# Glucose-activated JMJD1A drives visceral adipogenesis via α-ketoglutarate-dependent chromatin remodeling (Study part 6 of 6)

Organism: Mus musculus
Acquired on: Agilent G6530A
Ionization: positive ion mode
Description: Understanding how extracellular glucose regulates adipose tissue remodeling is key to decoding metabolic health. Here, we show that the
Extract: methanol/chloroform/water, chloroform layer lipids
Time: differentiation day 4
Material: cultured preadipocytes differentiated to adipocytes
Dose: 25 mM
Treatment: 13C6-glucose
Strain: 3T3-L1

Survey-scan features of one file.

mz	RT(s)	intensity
300.254	869	3.3e2
127.113	869	3.0e2
219.174	870	4.3e2
419.315	870	4.0e2
203.122	870	3.5e2
105.067	871	6.7e2
280.162	871	6.0e2
239.154	871	3.6e2
755.671	871	3.0e2
115.076	871	2.9e2
237.184	871	4.1e2
241.214	871	3.6e2
114.091	871	3.6e2
183.087	872	4.6e2
163.129	872	2.8e2
472.432	873	3.7e2
788.672	873	8.1e2
269.211	873	4.9e2
753.671	873	3.9e2
130.088	873	3.6e2
101.072	873	3.6e2
281.209	873	3.6e2
524.557	875	4.0e2
347.243	875	3.5e2
253.216	875	2.8e2
387.275	875	5.5e2
239.150	875	3.6e2
437.342	875	3.4e2
848.766	875	3.3e2
188.129	876	5.7e2
780.697	876	4.5e2
241.175	876	4.3e2
448.290	876	3.3e2
111.047	877	3.4e2
282.275	877	3.2e2
133.084	877	2.9e2
165.077	877	2.8e2
116.106	877	9.3e2
536.575	877	6.3e2
122.096	877	5.8e2
